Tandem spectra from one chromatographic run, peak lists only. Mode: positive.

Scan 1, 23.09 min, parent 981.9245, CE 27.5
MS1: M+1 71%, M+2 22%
m/z & intensidad \\
91.954 & 41.6 \\
327.671 & 15.3 \\
516.273 & 15.3 \\
623.582 & 14.8 \\
689.023 & 15.9 \\
779.520 & 14.2 \\
846.542 & 15.7 \\
981.925 & 100.0 \\

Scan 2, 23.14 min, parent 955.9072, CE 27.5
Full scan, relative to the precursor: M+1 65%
m/z & intensidad \\
91.952 & 50.7 \\
113.856 & 14.0 \\
115.845 & 13.9 \\
365.788 & 20.9 \\
428.989 & 16.4 \\
955.904 & 100.0 \\

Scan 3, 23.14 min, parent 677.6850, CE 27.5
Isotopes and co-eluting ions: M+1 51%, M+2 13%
m/z & intensidad \\
57.034 & 40.4 \\
57.070 & 65.8 \\
71.086 & 100.0 \\
85.101 & 58.3 \\
91.951 & 82.5 \\
368.655 & 26.7 \\
461.463 & 25.9 \\
495.788 & 29.3 \\

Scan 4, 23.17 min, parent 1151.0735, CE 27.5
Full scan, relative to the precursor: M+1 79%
m/z & intensidad \\
86.079 & 25.2 \\
91.953 & 59.1 \\
95.086 & 44.4 \\
662.109 & 41.9 \\
810.424 & 34.9 \\
853.799 & 100.0 \\
967.833 & 30.0 \\

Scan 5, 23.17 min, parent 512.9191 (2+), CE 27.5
m/z & intensidad \\
89.060 & 48.9 \\
91.950 & 100.0 \\
115.685 & 37.7 \\
339.693 & 50.3 \\
367.412 & 42.0 \\
831.694 & 46.8 \\

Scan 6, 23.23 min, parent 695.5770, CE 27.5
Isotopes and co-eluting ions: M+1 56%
m/z & intensidad \\
52.727 & 15.6 \\
70.302 & 19.6 \\
71.757 & 20.7 \\
87.458 & 20.2 \\
178.743 & 23.7 \\
188.244 & 25.5 \\
327.230 & 100.0 \\
388.307 & 22.8 \\
695.573 & 73.4 \\

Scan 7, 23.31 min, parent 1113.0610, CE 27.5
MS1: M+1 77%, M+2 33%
m/z & intensidad \\
91.949 & 100.0 \\
91.955 & 75.1 \\
95.086 & 36.3 \\
109.102 & 29.1 \\
155.899 & 38.7 \\
261.821 & 39.5 \\
280.025 & 31.4 \\
363.174 & 36.4 \\
641.563 & 34.2 \\

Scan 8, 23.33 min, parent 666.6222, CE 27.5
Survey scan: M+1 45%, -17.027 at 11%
m/z & intensidad \\
53.002 & 19.2 \\
77.031 & 22.2 \\
91.948 & 26.5 \\
91.953 & 100.0 \\
142.173 & 28.6 \\
292.205 & 26.5 \\

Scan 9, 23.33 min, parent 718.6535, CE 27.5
m/z & intensidad \\
70.957 & 26.8 \\
91.952 & 100.0 \\
96.927 & 29.1 \\
494.082 & 33.0 \\

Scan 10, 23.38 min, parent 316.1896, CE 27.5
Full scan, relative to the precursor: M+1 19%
m/z & intensidad \\
91.952 & 13.1 \\
149.053 & 3.1 \\
244.146 & 3.4 \\
256.264 & 4.0 \\
316.189 & 100.0 \\

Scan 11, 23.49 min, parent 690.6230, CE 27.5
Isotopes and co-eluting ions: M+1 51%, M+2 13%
m/z & intensidad \\
56.027 & 28.4 \\
63.062 & 25.3 \\
79.049 & 28.0 \\
89.114 & 30.7 \\
91.950 & 100.0 \\
280.314 & 29.6 \\
357.920 & 32.5 \\
407.490 & 29.9 \\
419.655 & 33.0 \\
642.952 & 37.2 \\

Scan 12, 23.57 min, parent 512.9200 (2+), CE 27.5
m/z & intensidad \\
91.492 & 41.9 \\
91.954 & 100.0 \\
118.644 & 54.4 \\
122.486 & 58.0 \\
164.600 & 53.9 \\
185.946 & 47.6 \\
430.555 & 55.2 \\
796.502 & 63.2 \\

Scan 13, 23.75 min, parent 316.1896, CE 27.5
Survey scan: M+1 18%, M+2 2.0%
m/z & intensidad \\
91.948 & 3.3 \\
91.954 & 4.3 \\
149.023 & 3.1 \\
149.147 & 2.9 \\
256.264 & 4.0 \\
316.189 & 100.0 \\

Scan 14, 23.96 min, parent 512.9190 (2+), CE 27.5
m/z & intensidad \\
71.646 & 31.8 \\
74.040 & 30.8 \\
91.952 & 100.0 \\
93.277 & 37.2 \\
120.614 & 41.5 \\
138.481 & 36.3 \\
197.037 & 43.4 \\
226.951 & 66.2 \\
358.141 & 42.5 \\
464.897 & 39.5 \\
632.015 & 50.7 \\
763.346 & 44.5 \\
900.878 & 49.4 \\
914.245 & 50.6 \\

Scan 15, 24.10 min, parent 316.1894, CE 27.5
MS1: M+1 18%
m/z & intensidad \\
91.951 & 3.1 \\
108.066 & 2.3 \\
256.264 & 5.5 \\
260.127 & 3.3 \\
309.983 & 2.5 \\
316.189 & 100.0 \\

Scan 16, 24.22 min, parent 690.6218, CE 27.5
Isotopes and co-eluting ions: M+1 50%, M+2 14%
m/z & intensidad \\
73.018 & 46.3 \\
78.886 & 39.8 \\
91.948 & 85.7 \\
91.954 & 100.0 \\
236.161 & 49.0 \\
292.057 & 52.5 \\

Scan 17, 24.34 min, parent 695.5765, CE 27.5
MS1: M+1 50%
m/z & intensidad \\
73.893 & 14.0 \\
91.952 & 38.6 \\
116.113 & 15.4 \\
282.234 & 15.0 \\
327.230 & 100.0 \\
410.242 & 18.5 \\
677.908 & 16.3 \\
695.575 & 59.9 \\

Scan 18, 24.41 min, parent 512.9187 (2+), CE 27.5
m/z & intensidad \\
85.934 & 56.4 \\
94.199 & 80.2 \\
124.238 & 71.6 \\
124.246 & 77.5 \\
172.980 & 81.8 \\
240.969 & 100.0 \\
248.710 & 77.6 \\
250.880 & 80.3 \\
677.620 & 93.2 \\
761.773 & 86.9 \\
996.839 & 89.6 \\

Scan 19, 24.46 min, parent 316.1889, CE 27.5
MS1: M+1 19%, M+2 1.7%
m/z & intensidad \\
91.950 & 2.8 \\
148.923 & 2.9 \\
171.003 & 2.4 \\
175.876 & 2.7 \\
256.265 & 3.7 \\
260.126 & 4.9 \\
316.189 & 100.0 \\

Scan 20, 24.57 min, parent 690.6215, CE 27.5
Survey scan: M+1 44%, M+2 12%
m/z & intensidad \\
85.904 & 27.0 \\
91.950 & 100.0 \\
198.055 & 32.5 \\
290.362 & 30.4 \\
375.357 & 29.2 \\

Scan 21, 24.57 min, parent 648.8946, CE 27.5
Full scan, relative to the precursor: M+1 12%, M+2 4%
m/z & intensidad \\
65.654 & 27.2 \\
91.953 & 100.0 \\
92.159 & 36.6 \\

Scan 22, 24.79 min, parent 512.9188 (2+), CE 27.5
m/z & intensidad \\
86.883 & 35.3 \\
87.233 & 34.6 \\
87.421 & 33.6 \\
91.952 & 100.0 \\
96.231 & 31.5 \\
126.381 & 33.9 \\
153.535 & 34.1 \\
182.945 & 38.5 \\
244.969 & 33.9 \\
256.844 & 33.7 \\
333.855 & 36.9 \\
356.315 & 32.2 \\
538.825 & 41.6 \\
659.993 & 41.8 \\
662.564 & 44.3 \\
666.062 & 37.7 \\
727.654 & 38.1 \\
762.221 & 37.2 \\

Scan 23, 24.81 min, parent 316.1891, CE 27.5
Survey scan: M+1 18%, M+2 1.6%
m/z & intensidad \\
62.991 & 2.4 \\
91.951 & 3.1 \\
110.061 & 2.6 \\
183.783 & 2.8 \\
256.263 & 5.0 \\
260.127 & 4.5 \\
316.189 & 100.0 \\

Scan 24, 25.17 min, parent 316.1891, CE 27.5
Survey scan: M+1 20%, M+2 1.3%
m/z & intensidad \\
91.952 & 8.8 \\
260.128 & 6.4 \\
316.189 & 100.0 \\

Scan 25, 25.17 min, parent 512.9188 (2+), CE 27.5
m/z & intensidad \\
76.152 & 57.0 \\
77.140 & 51.4 \\
86.016 & 46.8 \\
91.949 & 94.4 \\
91.954 & 100.0 \\
101.412 & 44.7 \\
155.876 & 62.8 \\
201.295 & 45.6 \\
226.953 & 50.5 \\
240.967 & 72.2 \\
509.212 & 60.2 \\
545.908 & 53.9 \\
717.615 & 61.1 \\

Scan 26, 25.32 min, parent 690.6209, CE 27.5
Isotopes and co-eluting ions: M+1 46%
m/z & intensidad \\
62.445 & 21.9 \\
85.103 & 23.9 \\
91.951 & 100.0 \\
464.443 & 28.8 \\

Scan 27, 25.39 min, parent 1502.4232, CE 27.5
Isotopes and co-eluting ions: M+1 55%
m/z & intensidad \\
107.713 & 62.5 \\
121.102 & 100.0 \\
125.262 & 64.4 \\
149.133 & 68.1 \\
158.223 & 69.2 \\
276.062 & 76.9 \\
496.819 & 68.1 \\
516.770 & 79.8 \\
544.972 & 83.0 \\
687.117 & 79.7 \\
1454.919 & 91.7 \\

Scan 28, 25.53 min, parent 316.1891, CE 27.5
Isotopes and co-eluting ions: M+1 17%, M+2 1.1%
m/z & intensidad \\
91.949 & 5.8 \\
91.954 & 4.9 \\
100.906 & 2.5 \\
192.043 & 2.8 \\
260.125 & 4.7 \\
290.728 & 3.0 \\
316.189 & 100.0 \\

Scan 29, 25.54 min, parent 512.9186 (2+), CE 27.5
m/z & intensidad \\
81.452 & 35.2 \\
81.774 & 36.2 \\
91.950 & 100.0 \\
196.741 & 38.1 \\
215.035 & 36.4 \\
223.706 & 37.5 \\
240.968 & 44.7 \\
268.155 & 43.3 \\
277.580 & 38.5 \\
465.000 & 40.2 \\
532.898 & 36.4 \\
767.757 & 46.2 \\

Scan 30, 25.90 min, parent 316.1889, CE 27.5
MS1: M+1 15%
m/z & intensidad \\
78.912 & 2.8 \\
91.949 & 3.0 \\
91.954 & 6.1 \\
116.002 & 2.9 \\
121.116 & 2.6 \\
165.933 & 3.1 \\
200.023 & 3.7 \\
260.128 & 4.0 \\
316.189 & 100.0 \\

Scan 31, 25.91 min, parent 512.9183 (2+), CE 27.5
m/z & intensidad \\
85.102 & 42.6 \\
91.856 & 34.6 \\
91.950 & 100.0 \\
102.826 & 33.4 \\
105.603 & 37.0 \\
112.947 & 40.8 \\
200.917 & 40.9 \\
404.401 & 46.7 \\

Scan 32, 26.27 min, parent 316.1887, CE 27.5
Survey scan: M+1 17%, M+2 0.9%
m/z & intensidad \\
64.038 & 2.5 \\
78.068 & 2.6 \\
91.948 & 3.0 \\
91.953 & 5.3 \\
256.264 & 4.7 \\
260.129 & 5.0 \\
272.230 & 2.9 \\
316.189 & 100.0 \\

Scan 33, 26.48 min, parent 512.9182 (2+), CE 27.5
m/z & intensidad \\
76.862 & 33.2 \\
80.047 & 26.4 \\
91.951 & 100.0 \\
134.100 & 32.9 \\
161.412 & 32.5 \\
196.700 & 33.9 \\
483.653 & 33.7 \\
776.715 & 39.9 \\
923.179 & 35.3 \\
969.976 & 39.8 \\

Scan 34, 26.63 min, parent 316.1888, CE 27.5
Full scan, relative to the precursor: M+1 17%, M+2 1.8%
m/z & intensidad \\
57.020 & 2.6 \\
57.943 & 2.5 \\
63.049 & 2.9 \\
91.949 & 5.8 \\
91.954 & 3.5 \\
171.880 & 2.9 \\
256.267 & 3.7 \\
260.128 & 4.6 \\
289.061 & 3.4 \\
316.189 & 100.0 \\

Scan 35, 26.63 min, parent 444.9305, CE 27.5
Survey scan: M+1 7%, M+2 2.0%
m/z & intensidad \\
90.977 & 33.4 \\
91.953 & 100.0 \\
92.124 & 27.9 \\
149.004 & 32.1 \\
172.981 & 66.9 \\
271.042 & 30.3 \\

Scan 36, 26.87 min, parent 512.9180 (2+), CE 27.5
m/z & intensidad \\
89.059 & 64.8 \\
89.523 & 52.0 \\
91.953 & 100.0 \\
134.773 & 56.5 \\
136.015 & 59.9 \\
236.324 & 58.2 \\
270.403 & 58.9 \\
325.509 & 56.9 \\
342.196 & 56.5 \\
435.265 & 65.1 \\
788.464 & 70.6 \\
943.616 & 70.3 \\
1026.204 & 73.7 \\

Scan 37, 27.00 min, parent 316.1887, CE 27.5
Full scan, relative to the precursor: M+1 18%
m/z & intensidad \\
60.004 & 2.7 \\
82.889 & 2.7 \\
91.951 & 5.7 \\
220.759 & 3.0 \\
221.847 & 2.9 \\
251.040 & 2.9 \\
255.860 & 3.6 \\
256.265 & 3.7 \\
260.126 & 5.8 \\
268.312 & 3.1 \\
288.753 & 3.3 \\
316.189 & 100.0 \\

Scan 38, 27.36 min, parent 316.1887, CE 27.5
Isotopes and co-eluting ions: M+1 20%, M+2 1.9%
m/z & intensidad \\
54.892 & 2.2 \\
85.025 & 3.1 \\
91.951 & 10.0 \\
165.024 & 2.6 \\
256.264 & 4.5 \\
272.308 & 2.8 \\
316.189 & 100.0 \\

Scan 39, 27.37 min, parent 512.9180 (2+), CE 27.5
m/z & intensidad \\
81.542 & 42.5 \\
87.596 & 41.8 \\
91.949 & 90.7 \\
91.954 & 100.0 \\
118.438 & 51.4 \\
148.366 & 42.5 \\
182.138 & 50.5 \\
205.810 & 47.6 \\
335.069 & 56.5 \\
621.413 & 51.0 \\
675.132 & 56.2 \\

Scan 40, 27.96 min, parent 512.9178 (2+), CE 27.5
m/z & intensidad \\
117.004 & 100.0 \\
135.393 & 76.0 \\
213.615 & 85.9 \\
336.380 & 82.4 \\
353.152 & 85.6 \\
593.557 & 99.6 \\

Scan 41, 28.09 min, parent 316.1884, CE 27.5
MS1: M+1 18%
m/z & intensidad \\
54.971 & 2.4 \\
62.926 & 2.7 \\
69.993 & 2.4 \\
91.954 & 3.5 \\
98.086 & 3.0 \\
133.176 & 3.2 \\
163.907 & 2.7 \\
256.265 & 5.3 \\
260.125 & 4.5 \\
316.189 & 100.0 \\

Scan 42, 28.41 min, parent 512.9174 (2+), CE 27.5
m/z & intensidad \\
72.827 & 31.8 \\
91.952 & 100.0 \\
159.756 & 32.6 \\
184.985 & 33.2 \\
240.967 & 39.7 \\
291.762 & 36.5 \\
320.978 & 36.5 \\
541.906 & 39.5 \\
755.933 & 34.8 \\
758.721 & 35.9 \\

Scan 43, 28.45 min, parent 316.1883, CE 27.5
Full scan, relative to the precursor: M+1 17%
m/z & intensidad \\
91.952 & 8.3 \\
256.264 & 4.3 \\
260.126 & 5.9 \\
316.189 & 100.0 \\

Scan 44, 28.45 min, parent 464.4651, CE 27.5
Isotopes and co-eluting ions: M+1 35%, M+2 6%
m/z & intensidad \\
59.974 & 5.8 \\
91.952 & 16.9 \\
343.343 & 9.0 \\
346.075 & 9.1 \\
367.280 & 6.7 \\
389.235 & 8.1 \\
464.466 & 100.0 \\

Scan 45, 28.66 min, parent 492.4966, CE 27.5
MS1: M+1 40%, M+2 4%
m/z & intensidad \\
55.025 & 6.4 \\
91.952 & 19.5 \\
321.371 & 6.3 \\
395.928 & 7.7 \\
492.498 & 100.0 \\

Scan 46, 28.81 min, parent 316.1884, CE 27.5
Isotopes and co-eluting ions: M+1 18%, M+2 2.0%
m/z & intensidad \\
55.972 & 2.5 \\
88.113 & 2.8 \\
91.954 & 3.7 \\
106.952 & 2.9 \\
135.105 & 3.1 \\
256.263 & 5.5 \\
260.127 & 3.2 \\
316.189 & 100.0 \\

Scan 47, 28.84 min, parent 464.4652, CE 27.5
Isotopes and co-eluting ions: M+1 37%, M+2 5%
m/z & intensidad \\
54.041 & 5.1 \\
91.949 & 13.7 \\
91.955 & 12.3 \\
97.135 & 6.5 \\
151.168 & 6.8 \\
223.810 & 7.9 \\
246.206 & 7.2 \\
389.959 & 8.0 \\
464.466 & 100.0 \\

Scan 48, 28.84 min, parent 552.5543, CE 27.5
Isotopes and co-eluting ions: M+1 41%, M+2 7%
m/z & intensidad \\
58.955 & 2.4 \\
91.951 & 8.1 \\
245.090 & 3.0 \\
291.191 & 3.0 \\
312.847 & 3.4 \\
341.847 & 3.5 \\
395.048 & 3.0 \\
401.356 & 2.9 \\
412.666 & 3.2 \\
415.986 & 3.2 \\
492.497 & 100.0 \\

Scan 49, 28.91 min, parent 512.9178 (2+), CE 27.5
m/z & intensidad \\
83.193 & 49.4 \\
87.928 & 51.6 \\
91.951 & 100.0 \\
146.503 & 61.5 \\
151.785 & 53.0 \\
159.413 & 62.9 \\
195.925 & 49.6 \\
207.099 & 52.2 \\
299.076 & 61.4 \\
310.240 & 60.1 \\
393.824 & 60.3 \\

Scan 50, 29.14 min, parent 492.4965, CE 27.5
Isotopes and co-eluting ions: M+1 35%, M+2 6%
m/z & intensidad \\
52.263 & 7.8 \\
91.953 & 18.7 \\
103.328 & 8.3 \\
270.863 & 9.4 \\
492.497 & 100.0 \\

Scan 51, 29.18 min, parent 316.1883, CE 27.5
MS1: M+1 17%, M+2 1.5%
m/z & intensidad \\
90.064 & 2.8 \\
91.953 & 4.0 \\
256.262 & 4.2 \\
260.126 & 4.3 \\
316.189 & 100.0 \\

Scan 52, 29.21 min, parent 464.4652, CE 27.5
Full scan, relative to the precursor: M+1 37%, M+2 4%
m/z & intensidad \\
54.051 & 4.9 \\
71.986 & 5.0 \\
79.054 & 5.0 \\
91.952 & 15.7 \\
119.027 & 5.1 \\
384.021 & 5.9 \\
464.466 & 100.0 \\

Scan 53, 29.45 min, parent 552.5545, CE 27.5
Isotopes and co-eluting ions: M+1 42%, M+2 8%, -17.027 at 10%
m/z & intensidad \\
89.884 & 2.4 \\
91.952 & 6.1 \\
269.169 & 2.9 \\
292.363 & 2.7 \\
341.010 & 2.3 \\
492.497 & 100.0 \\

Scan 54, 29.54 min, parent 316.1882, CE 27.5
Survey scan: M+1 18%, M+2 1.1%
m/z & intensidad \\
91.951 & 5.0 \\
127.164 & 3.0 \\
260.126 & 4.7 \\
316.189 & 100.0 \\

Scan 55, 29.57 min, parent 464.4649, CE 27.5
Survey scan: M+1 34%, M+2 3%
m/z & intensidad \\
69.028 & 6.4 \\
84.046 & 7.3 \\
91.948 & 8.4 \\
91.953 & 14.6 \\
153.882 & 6.2 \\
248.757 & 7.9 \\
464.466 & 100.0 \\

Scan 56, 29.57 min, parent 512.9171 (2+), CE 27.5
m/z & intensidad \\
82.577 & 44.7 \\
91.953 & 100.0 \\
94.945 & 41.5 \\
177.580 & 58.1 \\
240.969 & 61.1 \\
286.454 & 44.3 \\
377.436 & 58.0 \\
630.678 & 52.9 \\
709.618 & 50.0 \\
861.124 & 54.5 \\

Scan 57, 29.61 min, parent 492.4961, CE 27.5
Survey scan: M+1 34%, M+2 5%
m/z & intensidad \\
78.977 & 8.6 \\
91.951 & 18.9 \\
304.235 & 7.7 \\
327.287 & 10.3 \\
492.497 & 100.0 \\

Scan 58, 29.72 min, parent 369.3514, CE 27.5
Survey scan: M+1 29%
m/z & intensidad \\
81.071 & 20.5 \\
91.951 & 75.5 \\
147.118 & 41.1 \\
193.909 & 21.2 \\
214.184 & 23.8 \\
369.353 & 100.0 \\

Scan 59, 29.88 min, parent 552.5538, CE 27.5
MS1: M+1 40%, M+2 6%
m/z & intensidad \\
63.945 & 2.5 \\
91.951 & 7.9 \\
157.809 & 3.0 \\
189.223 & 2.7 \\
295.219 & 2.9 \\
305.103 & 3.1 \\
492.497 & 100.0 \\

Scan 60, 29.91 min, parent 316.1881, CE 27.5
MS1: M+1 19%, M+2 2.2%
m/z & intensidad \\
84.022 & 3.1 \\
91.950 & 6.0 \\
91.956 & 4.3 \\
119.104 & 3.2 \\
135.120 & 3.0 \\
226.979 & 3.2 \\
256.264 & 4.5 \\
316.189 & 100.0 \\

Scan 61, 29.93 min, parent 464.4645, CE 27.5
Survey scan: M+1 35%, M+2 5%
m/z & intensidad \\
91.953 & 10.5 \\
115.943 & 5.8 \\
373.719 & 6.3 \\
464.466 & 100.0 \\

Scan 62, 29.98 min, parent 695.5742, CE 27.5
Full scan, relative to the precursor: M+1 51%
m/z & intensidad \\
91.949 & 92.5 \\
91.954 & 100.0 \\
202.078 & 45.1 \\
327.231 & 97.4 \\
612.462 & 49.8 \\

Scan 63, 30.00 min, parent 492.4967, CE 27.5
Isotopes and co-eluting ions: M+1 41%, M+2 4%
m/z & intensidad \\
91.953 & 18.1 \\
152.153 & 9.0 \\
175.040 & 7.8 \\
220.112 & 8.4 \\
225.761 & 7.2 \\
326.812 & 9.0 \\
492.498 & 100.0 \\

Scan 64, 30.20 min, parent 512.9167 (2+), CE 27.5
m/z & intensidad \\
81.922 & 54.5 \\
91.951 & 100.0 \\
100.180 & 46.3 \\
148.511 & 52.3 \\
160.443 & 52.1 \\
190.209 & 52.1 \\

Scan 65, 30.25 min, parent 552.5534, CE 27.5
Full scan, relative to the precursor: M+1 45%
m/z & intensidad \\
82.869 & 2.1 \\
91.953 & 5.5 \\
111.118 & 2.2 \\
126.997 & 2.0 \\
164.067 & 2.3 \\
216.805 & 2.9 \\
263.264 & 2.3 \\
289.987 & 2.2 \\
410.968 & 2.3 \\
492.497 & 100.0 \\

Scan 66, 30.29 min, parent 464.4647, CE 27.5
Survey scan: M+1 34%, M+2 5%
m/z & intensidad \\
91.952 & 11.6 \\
176.880 & 6.1 \\
410.660 & 5.7 \\
464.466 & 100.0 \\

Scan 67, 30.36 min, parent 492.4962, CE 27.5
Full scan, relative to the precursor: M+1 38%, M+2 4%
m/z & intensidad \\
91.951 & 22.3 \\
275.906 & 7.6 \\
357.062 & 8.0 \\
409.831 & 11.1 \\
488.933 & 8.2 \\
492.497 & 100.0 \\

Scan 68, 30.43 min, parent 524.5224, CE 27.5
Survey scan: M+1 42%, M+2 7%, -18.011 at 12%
m/z & intensidad \\
71.906 & 2.2 \\
91.948 & 2.9 \\
91.953 & 3.8 \\
97.101 & 2.2 \\
180.214 & 2.7 \\
227.252 & 2.4 \\
405.838 & 3.8 \\
464.466 & 100.0 \\
511.158 & 2.5 \\

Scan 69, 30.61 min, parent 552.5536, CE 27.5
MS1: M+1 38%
m/z & intensidad \\
91.953 & 5.3 \\
368.708 & 2.3 \\
479.367 & 2.4 \\
492.497 & 100.0 \\
492.570 & 4.3 \\

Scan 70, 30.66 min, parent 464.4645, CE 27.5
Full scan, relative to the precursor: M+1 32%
m/z & intensidad \\
91.949 & 6.5 \\
101.978 & 6.2 \\
112.152 & 6.9 \\
373.698 & 8.8 \\
464.467 & 100.0 \\

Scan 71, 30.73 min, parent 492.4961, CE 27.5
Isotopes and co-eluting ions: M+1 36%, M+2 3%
m/z & intensidad \\
57.954 & 3.9 \\
65.061 & 4.9 \\
91.950 & 13.8 \\
91.955 & 7.3 \\
245.114 & 5.1 \\
407.321 & 5.7 \\
492.498 & 100.0 \\

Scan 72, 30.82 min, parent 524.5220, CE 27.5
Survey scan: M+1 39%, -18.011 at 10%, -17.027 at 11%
m/z & intensidad \\
91.951 & 5.0 \\
186.902 & 2.2 \\
204.021 & 2.4 \\
275.255 & 2.3 \\
464.466 & 100.0 \\

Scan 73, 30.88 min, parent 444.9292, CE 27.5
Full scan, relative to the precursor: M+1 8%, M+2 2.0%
m/z & intensidad \\
53.527 & 39.4 \\
53.849 & 38.3 \\
66.087 & 47.3 \\
77.236 & 40.3 \\
91.953 & 100.0 \\
143.349 & 48.8 \\
148.472 & 48.7 \\
172.981 & 64.2 \\
241.379 & 52.1 \\
340.621 & 56.4 \\

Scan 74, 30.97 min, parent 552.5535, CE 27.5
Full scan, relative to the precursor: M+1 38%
m/z & intensidad \\
83.957 & 2.6 \\
91.952 & 6.8 \\
110.015 & 2.2 \\
217.758 & 2.5 \\
344.907 & 3.0 \\
399.849 & 2.7 \\
492.497 & 100.0 \\
552.547 & 3.7 \\

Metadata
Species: Mus musculus
Instrument: Thermo Q Exactive Orbitrap
Sample: material: blood plasma; treatment: dimethyl fumarate; medium: high-fat diet; diet: HFD; sample source: Plasma; chromatography: Reversed phase; Thermo Acclaim C30 (150 x 2.1mm,3um)
Dataset: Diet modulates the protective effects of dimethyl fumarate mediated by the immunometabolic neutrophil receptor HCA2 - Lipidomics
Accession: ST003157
